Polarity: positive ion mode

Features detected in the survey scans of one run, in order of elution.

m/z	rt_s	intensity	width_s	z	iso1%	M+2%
312.154	218	3.9e3	3	-	-	-
709.443	219	4.5e3	3	2	72	-
456.185	219	3.9e3	2	-	-	-
177.953	219	3.4e3	172	-	-	-
798.422	219	9.5e3	3	2	60	-
638.936	219	7.5e3	3	-	-	-
922.102	219	5.9e3	3	-	-	-
736.395	219	4.9e3	3	2	56	-
638.736	219	4.7e3	3	-	-	-
631.347	219	4.1e3	2	-	-	-
736.149	219	3.3e3	2	2	143	-
768.422	219	1.0e4	3	-	-	-
921.903	219	7.1e3	3	-	-	-
922.110	219	6.8e3	3	-	-	-
639.139	219	6.7e3	3	-	-	-
768.254	219	6.3e3	3	3	109	-
798.169	219	5.6e3	3	2	154	-
921.699	219	5.4e3	3	1	36	-
922.303	219	4.7e3	3	-	-	-
794.422	219	4.4e3	3	-	-	-
639.337	219	4.4e3	3	-	-	-
794.681	219	4.0e3	2	-	-	-
631.550	219	3.9e3	3	-	-	-
756.158	219	3.6e3	3	2	61	-
922.505	219	3.5e3	3	-	-	-
768.756	219	5.7e3	3	-	-	-
731.459	219	4.1e3	3	2	77	-
493.651	219	3.4e3	3	3	64	-
703.573	220	3.8e3	20	1	55	-
255.945	220	1.8e4	26	-	-	-
272.933	220	9.6e3	23	-	-	-
753.472	220	4.3e3	2	1	37	-
282.903	220	3.9e3	3	-	-	-
884.480	221	8.5e3	3	1	23	-
885.077	221	5.6e3	2	-	-	-
737.736	221	5.2e3	3	-	-	-
917.089	221	5.0e3	3	-	-	-
508.328	221	4.0e3	2	3	75	-
885.279	221	3.3e3	3	-	-	-
737.403	221	9.4e3	3	-	-	-
884.680	221	8.9e3	3	-	-	-
884.881	221	8.7e3	3	-	-	-
737.234	221	7.5e3	3	3	108	-
917.288	221	4.4e3	3	-	-	-
916.889	221	3.9e3	3	-	-	-
884.281	221	3.5e3	3	-	-	-
711.399	221	3.2e3	3	2	80	-
764.413	221	4.2e3	3	-	-	-
547.782	222	5.0e3	2	-	-	-
523.002	222	4.6e3	3	3	64	-
775.480	222	3.6e3	3	2	78	-
537.679	223	4.4e3	3	3	81	-
797.493	223	3.3e3	3	2	76	-
815.036	224	5.6e3	2	-	-	-
814.637	224	5.5e3	2	-	-	-
660.228	224	4.0e3	3	-	-	-
660.082	224	3.3e3	3	-	-	-
814.835	224	5.4e3	2	-	-	-
815.247	224	3.7e3	2	-	-	-
552.349	224	4.4e3	2	3	72	-
337.226	225	2.1e4	3	1	26	-
567.029	225	3.7e3	2	3	87	-
326.084	225	1.4e4	2	1	17	29
837.456	225	1.3e4	3	-	-	-
837.254	225	1.3e4	3	-	-	-
740.362	225	5.2e3	2	3	73	-
837.053	225	4.6e3	3	-	-	-
740.034	225	4.4e3	3	3	106	-
838.057	225	4.2e3	2	-	-	-
749.967	225	3.7e3	2	-	-	-
837.450	226	1.2e4	3	-	-	-
837.657	226	1.1e4	3	-	-	-
837.858	226	8.3e3	2	-	-	-
264.121	226	5.0e3	2	-	-	-
946.702	226	6.5e3	3	-	-	-
921.883	226	5.1e3	3	-	-	-
946.309	226	4.3e3	3	-	-	-
581.702	226	3.6e3	2	3	79	-
768.069	226	3.6e3	3	3	128	-
789.252	226	3.4e3	3	-	-	-
914.297	226	2.4e4	3	-	-	-
761.913	226	2.3e4	3	-	-	-
913.889	226	1.9e4	3	1	22	-
761.743	226	1.7e4	3	3	123	-
914.494	226	1.7e4	3	-	-	-
762.248	226	1.5e4	3	-	-	-
914.695	226	9.0e3	3	-	-	-
761.580	226	8.5e3	3	1	51	-
773.165	226	7.6e3	3	2	59	-
946.502	226	5.9e3	3	-	-	-
788.926	226	5.2e3	3	2	58	-
789.092	226	5.1e3	3	-	-	-
772.918	226	4.7e3	3	2	146	-
946.297	226	4.6e3	3	-	-	-
921.685	226	4.3e3	3	-	-	-
946.908	226	4.3e3	3	-	-	-
913.897	227	2.0e4	3	1	20	-
913.690	227	7.2e3	3	-	-	-
768.237	227	4.3e3	3	3	71	-
385.145	227	1.4e4	3	1	15	-
255.942	228	1.7e4	3	-	-	-
844.652	229	5.3e3	3	-	-	-
773.712	229	4.0e3	2	3	92	-
204.176	229	3.2e3	3	-	-	-
758.568	230	1.2e4	23	1	42	-
844.454	230	9.9e3	3	-	-	-
844.252	230	9.9e3	3	-	-	-
844.050	230	8.5e3	3	1	22	-
676.798	230	7.9e3	2	2	60	-
843.850	230	3.7e3	3	-	-	-
844.855	230	3.5e3	2	-	-	-
734.355	230	3.4e3	3	-	-	-
734.560	230	3.4e3	3	-	-	-
657.826	230	5.6e3	3	2	68	-
983.710	230	3.4e3	2	2	79	-
787.179	230	7.7e3	3	-	-	-
787.380	230	6.5e3	2	-	-	-
787.582	230	4.9e3	3	-	-	-
962.121	230	3.8e3	3	3	143	-
983.469	230	3.7e3	3	2	83	-
315.177	230	3.3e3	3	-	-	-
786.978	230	6.5e3	3	-	-	-
786.782	230	4.6e3	2	-	-	-
983.722	230	4.6e3	3	2	59	-
780.549	230	3.7e3	15	1	50	-
398.762	231	3.6e3	26	-	-	-
361.200	231	3.9e3	3	-	-	-
866.872	231	1.3e4	3	-	-	-
866.667	231	1.2e4	3	-	-	-
867.069	231	1.1e4	3	-	-	-
865.717	231	3.6e3	2	-	-	-
865.460	231	3.5e3	2	2	53	-
867.269	232	7.8e3	3	-	-	-
866.463	232	5.7e3	3	1	78	-
732.557	232	3.2e3	9	-	-	-
126.989	232	3.9e3	53	-	-	-
714.718	233	4.4e3	3	3	118	-
255.945	234	1.7e4	10	-	-	-
282.907	234	4.3e3	17	-	-	-
784.583	235	5.3e3	14	-	-	-
256.951	235	3.2e3	3	-	-	-
219.896	235	3.5e3	23	-	-	-
809.794	235	3.4e3	2	-	-	-
783.420	236	3.4e3	3	-	-	-
760.583	236	5.2e3	18	-	-	-
272.936	237	8.6e3	4	-	-	-
782.563	237	3.3e3	3	-	-	-
786.596	238	3.9e3	11	-	-	-
785.598	239	3.7e3	4	-	-	-
714.377	240	6.5e3	3	3	103	-
280.098	241	6.4e3	2	-	-	-
216.950	241	3.7e3	149	-	-	-
239.966	241	1.0e4	83	-	-	-
786.600	241	5.4e3	6	-	-	-
126.992	241	3.7e3	3	-	-	-
441.274	242	7.0e3	3	1	34	-
784.577	242	4.6e3	3	-	-	-
439.257	243	5.5e3	4	1	29	-
414.336	243	2.1e4	2	1	24	-
805.195	243	8.5e3	3	2	53	-
804.944	243	4.7e3	3	1	67	-
805.447	243	7.6e3	3	-	-	-
456.260	243	3.9e3	3	-	-	-
282.907	245	4.0e3	5	-	-	-
471.285	246	3.4e3	3	-	-	-
830.247	246	4.4e3	3	-	-	-
296.117	247	4.7e3	3	-	-	-
165.046	247	4.2e3	170	-	-	-
299.111	248	9.0e3	3	-	-	-
833.717	248	6.9e3	3	-	-	-
833.467	248	7.2e3	3	2	55	-
833.211	248	4.0e3	3	1	64	-
282.903	249	4.0e3	2	-	-	-
375.234	250	3.4e3	3	-	-	-
213.145	252	4.3e3	3	-	-	-
449.198	252	3.8e3	3	-	-	-
441.653	252	8.9e3	2	-	-	-
479.231	253	1.3e4	3	-	-	-
471.182	253	8.4e3	3	1	18	-
861.739	253	4.3e3	3	2	63	-
861.992	253	4.1e3	2	-	-	-
357.137	253	3.4e3	5	-	-	-
830.213	254	3.8e3	2	-	-	-
256.954	254	3.4e3	16	-	-	-
307.181	255	6.4e3	3	1	23	-
477.271	255	1.0e4	3	1	28	-
314.138	255	4.3e3	3	-	-	-
290.075	256	8.1e3	4	-	-	-
479.142	256	2.5e4	3	1	19	107
439.164	256	3.9e3	3	-	-	-
758.567	257	3.6e3	26	-	-	-
292.073	257	3.7e3	5	-	-	-
202.217	258	7.4e3	3	-	-	-
398.342	258	7.4e3	3	1	27	-
262.113	259	7.1e3	3	-	-	-
245.135	259	4.2e3	4	-	-	-
256.951	259	3.5e3	3	-	-	-
272.936	260	8.9e3	4	-	-	-
199.183	261	9.8e3	3	1	14	-
262.239	261	6.1e3	3	-	-	-
126.989	261	4.1e3	24	-	-	-
219.896	261	3.9e3	7	-	-	-
412.321	263	3.5e3	3	-	-	-
163.075	263	3.6e3	4	-	-	-
256.954	263	3.4e3	4	-	-	-
245.138	264	7.9e3	4	-	-	-
226.215	264	4.2e3	2	-	-	-
246.151	264	1.9e4	4	1	13	-
244.229	264	3.5e3	3	-	-	-
255.945	266	1.9e4	29	-	-	-
231.907	267	7.0e3	209	-	-	-
282.907	267	4.6e3	21	-	-	-
384.395	268	6.3e3	4	1	25	-
171.992	269	4.0e3	175	-	-	-
219.896	270	3.7e3	4	-	-	-
188.918	271	8.3e3	1	-	-	-
273.955	271	8.1e3	79	-	-	-
181.122	272	3.5e3	3	-	-	-
218.151	272	4.9e3	96	-	-	-
282.907	272	4.4e3	2	-	-	-
129.979	273	3.6e3	102	-	-	-
557.219	274	3.3e3	3	-	-	-
282.903	275	4.2e3	3	-	-	-
287.173	276	1.0e4	2	1	16	-
265.190	276	3.7e3	3	-	-	-
344.874	277	4.0e3	205	-	-	-
129.977	277	3.5e3	3	-	-	-
367.135	277	8.9e3	3	1	18	-
256.954	278	3.5e3	5	-	-	-
250.180	278	6.7e3	5	-	-	-
219.896	278	4.3e3	57	-	-	-
301.076	280	4.0e3	66	-	-	-
279.092	280	1.0e4	202	1	18	-
362.192	280	5.0e3	3	1	18	-
130.967	281	2.1e4	60	-	-	-
272.936	282	9.6e3	3	-	-	-
271.188	282	8.1e3	3	-	-	-
156.041	283	5.5e3	262	-	-	-
344.212	283	4.9e3	3	-	-	-
247.179	283	3.4e3	2	-	-	-
308.125	284	4.9e3	3	-	-	-
359.290	287	6.5e3	3	-	-	-
260.169	287	4.3e3	3	-	-	-
82.014	287	4.4e3	220	-	-	-
129.979	288	3.6e3	98	-	-	-
256.954	289	3.7e3	10	-	-	-
285.079	289	1.1e4	3	-	-	-
309.130	291	7.2e3	3	1	16	-
365.275	291	6.7e3	3	-	-	-
240.232	292	4.2e3	2	-	-	-
343.294	292	3.6e3	3	-	-	-
255.157	292	3.8e3	3	-	-	-
412.424	292	3.3e3	3	1	28	-
256.263	294	3.7e3	3	-	-	-
171.139	294	3.6e3	3	-	-	-
288.287	294	8.6e3	2	-	-	-
453.257	296	4.1e3	2	-	-	-
256.954	296	3.7e3	4	-	-	-
453.249	296	4.4e3	2	1	35	-
318.300	296	4.0e3	3	1	23	-
344.219	298	8.0e3	3	-	-	-
90.526	298	5.1e3	100	-	-	-
245.080	299	5.4e3	3	-	-	-
358.227	299	3.3e3	3	-	-	-
288.291	299	1.5e4	5	1	18	-
385.304	299	8.0e3	3	1	19	-
88.954	301	1.9e4	1	-	-	-
198.940	301	1.4e4	153	-	-	-
318.880	301	1.1e4	2	-	-	-
345.884	301	8.3e3	3	-	-	-
280.099	301	8.3e3	2	-	-	-
375.215	301	4.4e3	2	-	-	-
100.112	301	4.3e3	1	-	-	-
77.039	301	3.4e3	2	-	-	-
167.012	301	2.0e4	219	-	-	-
255.945	301	2.0e4	65	-	-	-
272.933	301	1.0e4	99	-	-	-
215.092	301	4.4e3	141	-	-	-
254.249	302	8.1e3	3	-	-	-
272.257	302	1.3e4	3	-	-	-
126.989	302	4.5e3	49	-	-	-
239.966	303	1.1e4	95	-	-	-
184.002	303	1.2e4	227	-	-	-
232.927	304	9.6e3	218	-	-	-
282.907	305	4.8e3	32	-	-	-
256.954	305	3.8e3	11	-	-	-
208.943	306	4.2e3	148	-	-	-
443.233	306	6.3e3	3	1	28	-
158.961	306	8.4e3	150	-	-	-
244.261	306	4.9e3	3	-	-	-
491.228	306	2.4e4	2	1	21	49
535.205	306	1.2e4	3	1	23	105
318.105	306	7.5e3	4	1	19	47
73.532	309	3.3e3	104	-	-	-
214.252	310	1.4e4	3	-	-	-
348.989	310	4.1e3	5	-	-	-
348.216	310	4.6e3	3	1	21	-
350.987	310	4.5e3	4	-	-	-
348.210	310	3.8e3	3	1	26	-
419.240	311	6.5e3	3	1	23	-
288.291	312	6.8e3	4	-	-	-
256.299	312	6.0e3	3	-	-	-
282.907	312	4.8e3	9	-	-	-
256.954	313	3.6e3	3	-	-	-
228.267	314	4.5e3	4	1	21	-
112.978	314	1.3e4	188	-	-	-
134.117	314	8.2e3	237	-	-	-
90.526	314	5.1e3	3	-	-	-
256.954	316	3.8e3	14	-	-	-
238.216	316	4.7e3	3	-	-	-
218.151	317	4.6e3	46	-	-	-
839.459	317	6.3e3	3	-	-	-
839.664	317	4.8e3	3	-	-	-
839.864	317	3.9e3	3	-	-	-
126.989	318	4.4e3	60	-	-	-
839.264	318	4.4e3	3	1	31	-
174.127	319	1.5e4	4	1	14	-
165.046	319	3.7e3	9	-	-	-
320.255	320	3.8e3	3	1	23	-
298.274	320	8.8e3	3	1	19	-
209.190	320	4.3e3	5	1	19	-
168.028	320	3.5e3	4	-	-	-
324.235	321	1.5e4	3	1	21	5
282.903	322	4.5e3	2	-	-	-
185.115	324	4.4e3	90	-	-	-
437.193	325	1.8e4	4	1	23	5
415.211	325	6.9e3	4	1	26	-
453.170	325	6.7e3	6	1	26	-
514.314	325	3.7e3	4	1	31	-
362.173	326	4.3e3	3	-	-	-
268.261	327	4.6e3	2	1	20	-
325.138	327	2.0e4	3	1	17	-
159.076	327	1.8e4	3	1	7	-
307.128	327	1.7e4	3	1	17	-
459.631	327	1.2e4	3	-	-	-
482.321	327	1.1e4	3	1	26	-
521.214	327	1.0e4	3	1	27	7
238.611	327	9.3e3	4	-	-	-
230.122	327	6.1e3	3	2	40	-
538.207	327	4.7e3	3	-	-	-
475.444	327	4.1e3	3	-	-	-
381.201	327	3.5e3	3	-	-	-
460.465	327	3.3e3	2	-	-	-
459.636	327	1.2e4	3	-	-	-
443.273	327	3.8e3	3	1	28	-
301.133	328	3.6e3	3	-	-	-
288.197	328	7.6e3	3	-	-	-
337.234	329	4.5e3	6	-	-	-
226.145	329	3.3e3	2	-	-	-
293.207	329	8.2e3	4	-	-	-
395.325	329	5.0e3	4	1	29	-
293.210	330	8.2e3	5	1	17	-
468.306	330	3.9e3	3	1	24	-
457.231	330	6.7e3	3	-	-	-
88.954	331	1.7e4	2	-	-	-
416.216	331	8.5e3	2	-	-	-
101.951	331	8.4e3	1	-	-	-
280.099	331	7.4e3	2	-	-	-
539.209	331	1.2e4	3	1	28	-
257.975	332	4.0e3	7	-	-	-
531.266	332	6.1e3	3	1	26	-
318.300	333	1.5e4	3	1	19	-
258.278	333	6.1e3	3	1	17	-
272.200	333	1.1e4	3	1	20	-
256.954	333	3.3e3	2	-	-	-
256.168	333	4.0e3	2	-	-	-
288.200	334	1.1e4	3	1	16	-
165.046	335	3.6e3	53	-	-	-
256.954	335	3.4e3	2	-	-	-
455.385	336	1.3e4	3	1	24	5
282.907	336	4.7e3	11	-	-	-
219.896	336	3.5e3	11	-	-	-
382.315	337	1.0e4	3	1	19	-
175.131	337	5.9e3	3	-	-	-
225.911	337	3.4e3	7	-	-	-
104.106	337	1.8e4	5	-	-	-
253.633	337	1.3e4	2	-	-	-
490.292	337	5.6e3	4	-	-	-
321.131	337	3.5e3	4	1	28	-
490.286	338	6.2e3	3	1	24	-
552.259	338	4.8e3	3	-	-	-
282.281	338	7.1e3	4	1	20	-
263.201	339	1.1e4	3	-	-	-
257.975	339	4.3e3	23	-	-	-
500.277	340	6.3e3	3	1	24	-
518.323	340	6.0e3	7	1	26	-
61.008	340	5.5e3	150	-	-	-
350.253	341	5.2e3	5	1	31	12
494.324	341	1.5e4	3	1	24	6
290.639	341	3.7e3	3	-	-	-
542.324	341	1.4e4	3	1	27	5
266.641	341	3.4e3	2	2	29	-
228.270	342	2.5e4	4	1	16	-
316.321	342	4.0e3	3	1	29	-
322.271	344	1.8e4	3	1	16	-
255.942	344	1.5e4	2	-	-	-
252.269	344	9.4e3	3	1	17	-
264.268	344	7.1e3	3	-	-	-
149.061	344	6.4e3	2	-	-	-
384.242	344	4.0e3	3	1	29	-
